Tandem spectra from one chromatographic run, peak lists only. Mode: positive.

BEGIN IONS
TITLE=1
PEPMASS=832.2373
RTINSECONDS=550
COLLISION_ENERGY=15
147.0658 19
207.0325 19
221.0840 50
222.0833 8
223.0820 6
266.9993 30
268.0008 7
281.0506 68
282.0511 21
283.0477 4
326.9669 8
341.0162 24
342.0177 7
355.0688 100
356.0694 32
357.0678 16
400.9824 11
415.0360 12
416.0352 5
429.0860 8
503.1042 5
832.2387 17
END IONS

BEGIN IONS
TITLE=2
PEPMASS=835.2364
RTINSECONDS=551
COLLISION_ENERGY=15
147.0667 32
207.0302 14
221.0846 76
222.0847 40
223.0827 22
266.9984 43
267.9996 17
268.9959 22
281.0508 64
282.0518 45
283.0500 36
341.0125 13
341.0210 14
342.0191 29
343.0168 32
355.0700 62
356.0701 84
357.0665 100
358.0684 21
415.0341 15
418.0342 20
835.2307 36
END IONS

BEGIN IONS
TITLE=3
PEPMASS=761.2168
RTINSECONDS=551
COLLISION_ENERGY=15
147.0662 36
148.0690 22
207.0312 23
221.0840 38
223.0817 19
281.0502 100
282.0497 56
283.0463 72
284.0483 14
327.9627 17
328.9640 16
341.0147 39
342.0160 21
343.0179 62
355.0684 14
415.0367 17
417.0272 30
429.0851 14
504.1057 16
505.1066 22
761.2130 41
761.2272 15
END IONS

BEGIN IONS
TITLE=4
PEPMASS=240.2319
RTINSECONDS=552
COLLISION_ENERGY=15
108.0783 21
120.0825 24
126.0456 25
126.0899 34
133.0552 36
135.1196 23
138.1264 26
139.1238 48
140.9639 24
166.0955 22
167.0852 21
167.1185 27
167.1273 36
169.0944 22
177.1019 44
182.0968 23
194.0815 25
195.1131 100
196.1378 36
207.1040 25
224.0892 28
240.2320 56
END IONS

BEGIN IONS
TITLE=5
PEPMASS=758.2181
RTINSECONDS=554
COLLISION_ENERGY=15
147.0658 25
149.0448 6
207.0299 9
207.0355 7
221.0844 26
222.0846 7
267.0000 12
281.0507 100
282.0451 8
282.0518 24
283.0483 12
326.9658 16
341.0163 39
342.0166 11
343.0150 7
355.0689 15
356.0688 6
415.0356 12
429.0876 19
503.1046 13
505.1045 5
758.2181 15
END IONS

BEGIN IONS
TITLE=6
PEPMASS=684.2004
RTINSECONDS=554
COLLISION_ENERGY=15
147.0643 13
207.0312 39
208.0342 7
221.0836 45
223.0785 7
225.0420 7
266.9992 15
268.9966 7
281.0500 27
324.9853 14
341.0179 100
342.0188 30
343.0151 17
355.0697 34
356.0739 10
400.9781 9
400.9908 8
429.0885 63
430.0825 7
430.0893 17
431.0834 17
684.2007 18
END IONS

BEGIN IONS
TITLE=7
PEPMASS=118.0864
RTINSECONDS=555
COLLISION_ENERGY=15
118.0895 100
END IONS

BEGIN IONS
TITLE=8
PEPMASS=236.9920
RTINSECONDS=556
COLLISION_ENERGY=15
107.0611 100
108.0794 50
109.1013 81
115.0550 50
125.0717 73
137.1068 56
139.1199 53
151.0883 59
153.8617 84
166.0952 49
167.1182 69
172.1118 47
176.0826 50
177.0206 49
180.0841 81
193.1095 51
193.1671 42
196.9459 79
205.0937 44
208.2323 59
221.1981 78
222.2264 48
END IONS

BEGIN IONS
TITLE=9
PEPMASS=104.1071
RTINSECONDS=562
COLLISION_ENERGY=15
100.2582 100
END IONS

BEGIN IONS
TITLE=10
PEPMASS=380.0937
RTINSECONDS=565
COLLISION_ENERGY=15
107.1092 100
123.0908 38
130.0325 48
141.0641 34
143.0877 40
166.0981 43
193.0990 55
200.1286 36
212.1097 60
218.0918 40
240.1327 38
240.2360 44
245.0991 38
278.1353 42
280.2437 46
286.1176 77
298.1938 66
326.2854 58
336.1877 44
341.0176 61
364.2230 36
365.2495 36
END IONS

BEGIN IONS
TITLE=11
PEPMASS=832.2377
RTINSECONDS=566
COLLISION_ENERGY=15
147.0659 16
207.0324 19
221.0838 49
222.0836 6
266.9987 26
267.9995 5
268.9962 4
281.0506 76
282.0519 17
326.9648 8
341.0169 23
342.0177 8
343.0165 5
355.0688 100
356.0704 34
357.0663 21
400.9835 8
415.0347 10
416.0370 5
429.0847 7
429.0950 5
832.2374 17
END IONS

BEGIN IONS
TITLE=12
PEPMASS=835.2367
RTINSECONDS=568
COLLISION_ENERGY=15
147.0658 35
207.0319 41
221.0848 43
222.0868 27
223.0816 21
266.9988 39
268.0003 36
268.9947 32
281.0493 76
281.0574 15
282.0510 61
283.0481 53
326.9678 14
328.9620 16
341.0166 22
342.0153 41
343.0138 26
355.0680 93
356.0688 99
357.0671 100
358.0682 32
835.2419 40
END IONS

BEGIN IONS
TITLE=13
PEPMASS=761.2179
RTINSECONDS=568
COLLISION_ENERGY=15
147.0666 31
149.0441 24
207.0318 22
223.0775 12
223.0863 19
281.0508 100
282.0535 33
283.0498 60
284.0484 17
326.9665 11
341.0170 38
342.0154 29
343.0112 18
343.0182 33
355.0682 17
357.0666 20
415.0327 14
416.0320 17
417.0331 19
430.0915 11
432.0872 14
761.2221 26
END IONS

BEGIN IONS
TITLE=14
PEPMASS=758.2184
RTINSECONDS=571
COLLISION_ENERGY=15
147.0659 23
207.0321 17
221.0842 37
222.0864 6
266.9974 10
281.0507 100
282.0520 33
283.0485 17
324.9842 6
326.9666 15
341.0172 51
342.0193 11
343.0174 7
355.0690 19
356.0669 8
415.0346 16
416.0377 5
429.0869 12
431.0869 5
503.1057 15
504.1054 4
758.2188 15
END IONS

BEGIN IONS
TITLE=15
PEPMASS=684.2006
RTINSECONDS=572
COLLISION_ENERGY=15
147.0666 21
207.0319 30
221.0841 37
222.0856 7
266.9980 19
267.9988 6
268.9949 6
281.0495 20
282.0510 7
324.9861 7
326.9645 5
341.0174 100
342.0182 18
343.0170 17
355.0689 35
356.0711 9
400.9821 10
429.0891 51
430.0895 20
431.0853 11
684.1996 15
684.2106 5
END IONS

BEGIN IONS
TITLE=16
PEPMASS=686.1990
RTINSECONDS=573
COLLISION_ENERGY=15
147.0637 73
207.0336 65
208.0329 26
221.0862 77
222.0874 23
266.9968 24
267.0056 24
268.9947 22
324.9844 33
341.0165 98
342.0150 100
343.0158 62
344.0106 28
355.0670 30
356.0724 39
357.0649 55
429.0899 43
430.0906 69
431.0886 58
629.1837 21
686.1895 22
686.2050 29
END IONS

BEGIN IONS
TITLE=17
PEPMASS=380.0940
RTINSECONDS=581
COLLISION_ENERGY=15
109.1044 73
114.0893 100
123.1186 66
127.0314 53
127.0853 76
132.0811 47
136.0767 80
170.0987 50
183.1236 52
201.1378 52
212.1075 92
248.1972 76
264.9587 50
265.1658 49
268.1728 58
275.1821 51
276.2614 78
338.2023 47
339.1518 47
341.0094 57
341.0176 54
346.7327 48
END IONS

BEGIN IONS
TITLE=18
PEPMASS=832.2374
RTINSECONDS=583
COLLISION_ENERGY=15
147.0659 17
207.0328 15
221.0843 41
222.0855 13
266.9984 29
267.9990 6
268.9985 5
281.0504 68
282.0473 8
282.0550 9
283.0458 7
299.0619 5
326.9672 9
341.0168 24
342.0186 5
355.0695 100
356.0701 30
357.0663 18
400.9830 10
415.0356 12
429.0864 10
832.2374 19
END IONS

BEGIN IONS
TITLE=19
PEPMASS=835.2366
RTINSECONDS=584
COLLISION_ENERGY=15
147.0666 34
207.0338 23
221.0856 52
222.0827 13
223.0801 20
266.9981 36
268.9982 24
281.0509 84
282.0515 46
283.0432 21
283.0504 39
341.0172 22
342.0149 24
343.0165 34
355.0697 69
356.0656 33
356.0721 22
357.0677 100
358.0598 14
358.0709 17
835.2324 29
835.2473 13
END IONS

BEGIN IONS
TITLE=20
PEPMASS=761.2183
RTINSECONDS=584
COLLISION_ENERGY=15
147.0635 23
147.0686 16
149.0453 19
207.0339 31
221.0830 62
222.0802 15
223.0812 16
266.9962 23
281.0494 100
281.0573 15
282.0524 55
283.0471 67
284.0515 25
326.9622 22
341.0174 54
342.0157 34
343.0142 39
344.0174 16
355.0694 18
505.1053 21
506.1031 21
761.2101 21
END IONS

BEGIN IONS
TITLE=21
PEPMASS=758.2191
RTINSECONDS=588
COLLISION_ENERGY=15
147.0657 27
149.0461 9
207.0318 18
221.0830 30
222.0852 7
266.9975 8
281.0508 100
282.0509 28
283.0486 11
326.9649 16
327.9653 5
341.0173 46
342.0197 15
343.0150 8
355.0687 21
415.0361 13
429.0872 20
430.0899 8
503.1050 13
504.1083 9
505.1028 8
758.2189 19
END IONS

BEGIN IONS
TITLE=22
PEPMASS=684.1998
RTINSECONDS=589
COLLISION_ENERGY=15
147.0659 18
207.0328 29
209.0292 6
221.0842 30
266.9992 32
267.9963 6
281.0435 5
281.0503 24
282.0522 11
324.9875 10
341.0170 100
342.0171 30
343.0138 13
355.0668 32
357.0672 10
359.0284 7
400.9847 10
429.0879 55
430.0870 19
431.0804 13
489.0520 6
684.1927 18
END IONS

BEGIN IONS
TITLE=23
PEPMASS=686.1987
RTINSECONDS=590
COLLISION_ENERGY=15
147.0649 25
207.0336 54
208.0378 17
221.0847 44
223.0776 19
266.9977 32
281.0490 51
283.0514 17
341.0191 100
341.0251 26
342.0172 84
343.0130 91
344.0139 19
355.0690 51
356.0684 29
357.0664 26
358.0665 21
429.0872 24
430.0865 34
431.0854 68
664.6411 17
686.1964 26
END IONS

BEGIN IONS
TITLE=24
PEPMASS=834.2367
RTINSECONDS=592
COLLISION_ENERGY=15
147.0657 24
149.0469 10
207.0312 15
221.0846 62
222.0851 16
223.0803 10
266.9986 39
267.9980 19
268.9970 19
281.0504 90
282.0518 59
283.0477 31
328.9651 11
341.0154 27
342.0151 11
343.0152 19
355.0695 100
356.0698 81
357.0670 56
358.0675 18
401.9853 10
834.2411 27
END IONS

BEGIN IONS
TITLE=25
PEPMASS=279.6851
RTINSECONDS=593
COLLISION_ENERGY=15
120.0777 21
126.0898 15
132.0780 14
135.0889 14
135.0936 31
144.0486 20
174.0928 14
176.1101 13
183.1477 24
183.1527 27
191.1543 22
201.0466 74
202.0482 19
206.1514 100
219.1478 48
234.2809 17
247.1420 30
247.1478 16
264.1880 12
265.0202 20
265.1579 22
279.6883 58
END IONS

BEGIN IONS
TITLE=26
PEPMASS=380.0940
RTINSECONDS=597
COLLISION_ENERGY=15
103.0520 50
111.0544 55
120.0823 92
124.9987 62
154.0860 100
169.1037 55
173.0840 67
204.0058 48
217.1592 51
223.0938 48
224.1005 57
224.1660 50
240.2328 60
302.0684 63
321.2876 53
326.3264 57
328.2066 71
342.0227 85
343.2215 66
346.2140 58
347.2051 51
364.0417 65
END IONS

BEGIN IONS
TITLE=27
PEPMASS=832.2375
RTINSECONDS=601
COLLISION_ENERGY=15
147.0663 13
207.0324 22
221.0844 50
223.0806 4
266.9985 35
268.9943 4
281.0503 72
282.0516 19
283.0488 11
326.9667 8
341.0173 29
342.0148 8
355.0686 100
356.0687 34
357.0670 17
358.0697 5
400.9827 7
415.0366 14
416.0381 5
429.0870 11
503.1061 4
832.2386 20
END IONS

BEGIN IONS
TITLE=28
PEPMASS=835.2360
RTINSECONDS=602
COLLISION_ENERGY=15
147.0648 21
207.0321 28
221.0838 66
223.0806 20
266.9990 34
267.9960 12
268.9943 18
281.0504 50
282.0518 54
283.0490 55
328.9651 17
341.0175 23
343.0156 24
355.0693 100
356.0679 78
357.0656 71
358.0661 20
401.9814 13
402.9883 11
429.0869 12
504.1061 14
835.2357 49
END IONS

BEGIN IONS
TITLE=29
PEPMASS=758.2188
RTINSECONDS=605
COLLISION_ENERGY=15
147.0657 27
207.0317 19
221.0844 33
265.0201 5
266.9973 13
281.0509 100
282.0520 28
283.0445 5
283.0502 8
324.9841 7
326.9666 15
341.0171 48
342.0179 15
343.0146 10
355.0688 16
415.0367 16
416.0371 7
417.0312 6
429.0861 14
430.0896 7
503.1060 15
758.2182 14
END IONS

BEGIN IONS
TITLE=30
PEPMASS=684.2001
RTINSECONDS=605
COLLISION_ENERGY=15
147.0663 14
207.0311 23
209.0272 6
221.0836 33
222.0853 6
266.9980 28
267.9970 6
281.0508 24
324.9856 12
325.9878 6
326.9866 6
341.0175 100
342.0183 22
343.0204 13
355.0691 34
356.0687 15
400.9841 7
429.0878 42
430.0887 20
431.0792 6
431.0938 6
684.1990 9
END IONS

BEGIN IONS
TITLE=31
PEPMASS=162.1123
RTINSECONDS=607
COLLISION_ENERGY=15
105.0316 30
105.0370 84
111.0421 34
116.8884 43
118.0634 60
118.0863 43
120.1025 58
122.9842 64
133.0521 76
133.0782 73
136.1111 49
137.0800 51
149.0846 39
150.0254 29
150.1188 21
162.1108 100
END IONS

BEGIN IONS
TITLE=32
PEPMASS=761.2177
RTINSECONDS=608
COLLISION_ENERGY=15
147.0654 90
149.0627 18
184.0739 17
207.0326 35
221.0872 20
266.9970 19
281.0509 95
281.0565 36
282.0488 53
282.0536 82
283.0485 100
328.9615 31
334.1943 20
341.0123 26
341.0222 26
342.0156 54
343.0147 27
355.0675 17
357.0705 17
417.0327 20
505.1023 37
761.2210 34
END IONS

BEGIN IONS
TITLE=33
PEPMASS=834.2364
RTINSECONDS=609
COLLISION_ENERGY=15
147.0655 24
149.0456 10
207.0314 16
209.0252 10
221.0842 67
222.0867 30
223.0794 14
266.9987 33
267.9998 18
281.0512 74
282.0496 39
283.0476 34
341.0172 31
342.0183 21
355.0695 100
356.0681 65
356.0765 17
357.0663 45
358.0688 10
415.0316 9
430.0904 11
834.2326 45
END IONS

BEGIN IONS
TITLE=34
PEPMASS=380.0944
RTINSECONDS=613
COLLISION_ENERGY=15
102.9331 100
109.0779 42
160.2106 41
166.0784 32
170.1219 28
176.0159 37
182.0974 28
193.1335 31
195.7733 36
197.1416 31
203.1533 32
212.1068 40
213.1061 30
230.0432 40
233.1293 31
240.2299 53
290.1293 68
299.0576 32
321.1660 30
341.0095 29
346.1217 44
367.3756 32
END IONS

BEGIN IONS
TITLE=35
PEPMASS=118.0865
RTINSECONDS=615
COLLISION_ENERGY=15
103.0542 100
118.0880 33
END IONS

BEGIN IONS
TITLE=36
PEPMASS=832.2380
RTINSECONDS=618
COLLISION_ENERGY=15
147.0659 14
207.0319 19
221.0844 45
222.0830 5
266.9990 30
267.9993 6
268.9955 6
281.0505 56
282.0505 17
283.0484 12
326.9648 10
341.0170 32
342.0219 4
355.0695 100
356.0700 33
357.0671 23
400.9841 10
415.0342 10
416.0355 6
429.0869 9
503.1059 6
832.2357 18
END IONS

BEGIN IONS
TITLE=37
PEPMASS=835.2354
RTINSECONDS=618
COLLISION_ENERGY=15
147.0650 19
207.0347 19
221.0843 63
222.0866 18
223.0802 48
266.9973 31
267.9979 30
281.0499 99
282.0446 16
282.0530 47
283.0470 54
341.0190 34
342.0179 27
343.0144 18
355.0591 13
355.0698 99
356.0707 63
357.0653 100
358.0665 37
417.0319 20
431.0821 16
835.2379 35
END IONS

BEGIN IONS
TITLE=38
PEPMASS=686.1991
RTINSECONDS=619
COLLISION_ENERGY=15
147.0671 29
207.0268 22
207.0319 31
208.0353 23
209.0304 20
221.0825 48
268.0034 24
268.9945 18
281.0499 27
282.0511 23
325.9876 26
341.0166 100
342.0182 86
343.0139 67
355.0654 26
356.0707 49
357.0690 48
429.0868 41
430.0829 23
430.0940 64
432.0882 19
686.1913 36
END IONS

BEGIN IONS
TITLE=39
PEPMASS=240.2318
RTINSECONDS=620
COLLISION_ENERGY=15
100.0522 30
115.0535 28
119.0828 49
122.0842 47
123.0545 35
127.0898 36
133.0749 29
135.0915 79
177.0985 56
179.1291 29
182.0851 62
182.1134 35
195.1095 60
195.1479 29
197.1377 63
198.0500 36
199.1218 45
200.0798 29
205.0916 40
225.0914 38
228.1329 33
240.2326 100
END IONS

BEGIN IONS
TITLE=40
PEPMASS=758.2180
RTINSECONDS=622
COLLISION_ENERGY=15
147.0658 23
207.0320 21
221.0842 28
222.0850 9
266.9979 11
281.0505 100
282.0502 23
283.0488 17
326.9645 15
327.9644 6
341.0175 48
342.0164 11
343.0141 9
355.0702 18
356.0694 6
415.0356 14
416.0340 8
429.0866 19
430.0859 7
503.1043 16
504.1106 7
758.2141 11
END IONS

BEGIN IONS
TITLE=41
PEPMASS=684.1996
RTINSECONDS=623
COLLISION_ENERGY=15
147.0662 15
207.0329 36
208.0308 6
221.0844 39
222.0867 6
266.9975 26
281.0497 23
324.9854 16
341.0178 100
342.0183 32
343.0163 18
355.0676 36
356.0693 14
357.0655 10
400.9813 10
400.9897 6
402.9775 8
429.0865 65
430.0875 23
431.0801 7
431.0912 6
684.1984 19
END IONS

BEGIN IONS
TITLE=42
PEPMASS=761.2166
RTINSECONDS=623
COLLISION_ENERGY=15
147.0652 27
149.0454 14
149.0622 13
207.0318 36
209.0274 16
221.0841 44
281.0489 100
282.0497 53
283.0478 66
284.0465 16
326.9649 20
328.9636 18
341.0165 39
342.0175 36
343.0148 35
357.0642 14
415.0374 14
417.0361 15
430.0858 17
431.0821 21
505.1047 14
761.2238 51
END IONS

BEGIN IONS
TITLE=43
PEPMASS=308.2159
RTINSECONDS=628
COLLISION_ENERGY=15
112.1121 47
116.0176 93
120.0841 46
130.0531 51
133.0756 54
134.0614 66
136.0749 47
144.0122 46
162.0222 71
174.0916 55
178.0956 64
178.1007 43
179.1025 45
208.0592 99
220.1907 45
246.1481 58
250.9687 100
251.1088 45
258.8936 66
262.1768 62
272.1643 99
290.1734 61
END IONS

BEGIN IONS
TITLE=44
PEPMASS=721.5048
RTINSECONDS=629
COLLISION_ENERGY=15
139.0858 60
141.1030 57
143.0798 51
155.0785 51
176.8739 54
206.0557 56
245.0584 51
325.7148 92
356.7285 61
411.2874 89
483.1799 51
504.9303 66
516.2745 52
538.5961 61
614.9293 50
652.8710 53
655.8047 62
660.5164 53
669.2708 52
695.2902 56
705.7000 95
721.5037 100
END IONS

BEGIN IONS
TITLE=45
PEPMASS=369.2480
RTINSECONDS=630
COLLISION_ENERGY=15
116.1087 6
128.1065 3
140.0283 3
147.1169 4
196.0983 5
227.1357 4
241.1547 59
242.1575 8
248.9860 3
250.9672 4
252.2522 3
258.1776 3
268.2608 19
268.2672 7
269.2681 6
278.1840 8
283.9961 5
296.1985 3
324.1876 6
324.3240 4
327.9677 3
369.2489 100
END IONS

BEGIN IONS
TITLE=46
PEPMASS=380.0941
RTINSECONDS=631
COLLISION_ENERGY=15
109.1016 53
111.0463 66
119.0532 45
128.0593 59
137.1121 53
150.1297 48
154.0892 65
157.0970 49
170.0949 71
181.0856 66
188.0592 48
212.1078 45
216.0541 73
225.1681 60
240.2338 100
248.0875 47
268.1661 57
279.1205 77
285.1011 73
306.7128 57
324.9745 49
369.4012 58
END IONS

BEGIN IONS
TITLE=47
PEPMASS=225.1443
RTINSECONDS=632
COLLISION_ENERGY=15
104.0707 51
107.0859 57
119.0718 50
122.0814 43
122.0914 36
123.0205 39
124.0870 66
125.0583 45
129.0589 63
135.0801 39
152.1055 100
152.1101 44
157.0966 82
170.0809 48
179.0834 41
183.1477 62
206.1160 59
207.1192 51
207.1469 50
208.1344 71
209.1537 86
210.1256 46
END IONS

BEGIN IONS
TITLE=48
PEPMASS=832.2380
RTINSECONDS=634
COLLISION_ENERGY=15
147.0653 16
207.0326 16
221.0842 42
222.0860 7
266.9994 23
267.0054 5
267.9982 9
281.0508 69
282.0501 16
283.0474 10
326.9656 12
341.0167 26
342.0186 9
355.0696 100
356.0697 30
357.0620 8
357.0727 6
400.9836 11
415.0342 11
429.0859 8
832.2266 5
832.2452 13
END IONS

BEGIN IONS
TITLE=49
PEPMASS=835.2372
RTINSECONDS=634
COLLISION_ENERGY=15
147.0663 50
221.0846 58
222.0869 22
223.0834 33
266.9964 41
268.9977 25
281.0501 100
282.0503 52
282.0573 19
283.0456 39
326.9629 18
328.9620 16
341.0146 30
342.0161 15
343.0104 16
343.0168 19
355.0695 83
356.0685 64
357.0676 87
358.0651 48
808.5835 14
835.2363 24
END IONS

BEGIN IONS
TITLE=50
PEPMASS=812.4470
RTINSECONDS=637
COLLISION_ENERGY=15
120.0833 31
154.0840 36
184.0712 41
186.0733 43
217.1345 75
355.0685 47
390.2400 33
406.2034 39
415.1882 46
520.6320 33
585.6249 30
684.0614 38
696.8998 36
747.8810 48
756.7934 44
765.2018 31
795.3484 40
796.8619 36
807.0094 33
808.4126 30
812.4387 86
812.4563 100
END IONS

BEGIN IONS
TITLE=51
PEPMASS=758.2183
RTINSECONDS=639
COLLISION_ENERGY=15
147.0649 25
149.0452 7
207.0324 15
221.0844 27
266.9978 20
281.0502 100
282.0515 27
283.0471 11
326.9649 18
341.0172 50
342.0186 16
343.0164 7
355.0697 18
415.0358 17
416.0382 6
417.0344 6
429.0850 13
430.0880 10
431.0792 7
503.1071 16
505.1086 7
758.2184 16
END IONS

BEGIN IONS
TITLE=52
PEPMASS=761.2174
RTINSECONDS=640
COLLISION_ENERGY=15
147.0658 27
148.0663 21
149.0451 14
207.0338 19
209.0301 17
221.0826 27
222.0832 16
281.0503 100
282.0539 86
283.0493 65
284.0482 21
326.9648 20
341.0181 26
342.0156 46
342.0218 16
343.0135 54
356.0674 14
417.0328 30
429.0901 14
431.0866 17
754.8843 14
761.2180 54
END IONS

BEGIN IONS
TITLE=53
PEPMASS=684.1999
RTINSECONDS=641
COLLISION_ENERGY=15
147.0655 33
207.0328 32
221.0843 61
222.0824 7
266.9984 41
267.9950 6
281.0524 30
324.9825 11
325.9902 9
341.0165 100
342.0174 35
342.0265 7
343.0137 25
355.0694 45
356.0688 16
359.0246 7
400.9810 13
429.0827 38
429.0930 23
430.0873 32
431.0847 13
684.1977 14
END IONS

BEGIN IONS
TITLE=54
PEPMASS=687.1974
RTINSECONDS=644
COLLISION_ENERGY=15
147.0659 59
207.0343 49
208.0319 32
209.0247 33
222.0815 64
267.9978 40
268.9982 35
341.0168 61
341.0244 30
342.0215 47
343.0166 100
344.0109 36
355.0683 55
357.0639 33
402.9849 29
430.0914 38
431.0863 97
432.0881 40
433.0827 28
467.1292 28
600.4850 37
665.7623 35
END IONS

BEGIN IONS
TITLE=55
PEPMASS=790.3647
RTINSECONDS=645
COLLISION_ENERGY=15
184.0533 12
286.1208 71
287.1255 17
320.1574 12
401.1387 11
448.2470 11
489.2573 12
491.2804 11
574.7434 24
613.7768 12
633.3517 20
679.3137 27
680.2900 13
727.8625 18
740.8976 11
760.3550 16
767.3876 16
770.4890 12
773.4467 11
782.3561 15
784.8540 14
790.3705 100
END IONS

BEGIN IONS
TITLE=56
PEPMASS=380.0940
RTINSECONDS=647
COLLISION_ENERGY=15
116.0826 48
148.1153 53
154.0878 100
175.0307 57
178.8455 77
198.2030 50
212.1089 79
235.0889 62
249.7488 69
253.1382 58
254.0989 55
267.8892 45
270.9991 58
273.1072 67
302.1607 69
303.1935 69
321.1725 45
324.9841 63
328.9123 47
341.0118 53
348.2231 47
361.6766 71
END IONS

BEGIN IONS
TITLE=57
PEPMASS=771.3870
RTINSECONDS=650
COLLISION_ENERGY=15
167.0792 64
169.0946 64
298.1140 68
470.2716 58
499.2823 60
505.3102 67
522.2319 68
541.7444 100
597.3021 100
607.3016 68
621.3148 64
622.1912 68
656.7054 66
662.7341 77
694.3377 63
701.3692 70
703.3043 83
722.7496 59
728.3961 74
744.1760 70
749.6655 85
754.8429 60
END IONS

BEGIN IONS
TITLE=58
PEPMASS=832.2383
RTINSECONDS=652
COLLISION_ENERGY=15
147.0657 13
207.0323 16
221.0837 53
222.0846 11
266.9965 23
267.0029 8
267.9975 6
281.0509 70
282.0497 15
283.0469 4
326.9648 13
341.0172 29
342.0193 7
355.0694 100
356.0698 39
357.0618 7
357.0708 18
400.9835 10
415.0353 14
429.0874 12
503.1060 5
832.2369 25
END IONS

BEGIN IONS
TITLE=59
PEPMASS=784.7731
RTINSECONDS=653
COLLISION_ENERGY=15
125.0008 10
153.0689 10
159.0915 19
184.0739 100
302.1578 11
337.0446 11
382.0605 13
427.2190 9
665.1075 11
669.8961 9
695.9278 11
712.9104 10
727.3398 9
749.0317 9
751.3357 10
758.9372 19
758.9512 12
759.1610 10
760.3007 13
767.4612 11
774.3469 9
784.7624 43
END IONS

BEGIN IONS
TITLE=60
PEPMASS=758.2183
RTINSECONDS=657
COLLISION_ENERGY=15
147.0659 25
207.0326 20
208.0322 6
221.0851 36
266.9999 11
281.0501 100
282.0512 27
283.0486 14
324.9843 6
326.9654 17
341.0171 50
342.0180 14
343.0119 9
355.0683 25
356.0717 7
415.0379 18
417.0347 5
429.0859 22
430.0867 6
503.1073 15
504.1115 5
758.2186 16
END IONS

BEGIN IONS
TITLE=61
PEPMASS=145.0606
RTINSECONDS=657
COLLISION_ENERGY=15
103.0575 39
109.0273 100
117.0518 29
118.0643 53
130.0637 41
END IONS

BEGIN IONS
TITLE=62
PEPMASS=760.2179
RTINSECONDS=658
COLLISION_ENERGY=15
147.0652 44
148.0653 10
149.0456 10
184.0724 12
207.0329 29
221.0843 45
223.0817 16
266.9976 15
281.0510 100
282.0513 53
283.0480 58
326.9664 17
341.0161 45
342.0162 32
343.0153 40
344.0169 11
355.0710 25
356.0677 19
415.0371 12
503.1039 13
504.1067 11
760.2191 28
END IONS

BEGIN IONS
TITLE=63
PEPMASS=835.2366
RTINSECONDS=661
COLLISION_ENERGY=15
147.0664 28
207.0310 20
221.0853 53
223.0824 20
267.0030 25
268.9966 29
281.0502 100
282.0520 44
283.0495 44
326.9632 14
341.0162 19
342.0151 12
343.0125 16
355.0684 92
356.0704 60
357.0679 84
358.0667 16
416.0382 13
418.0361 17
505.1039 14
835.2266 35
835.2485 14
END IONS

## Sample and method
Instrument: Waters SYNAPT G2-S
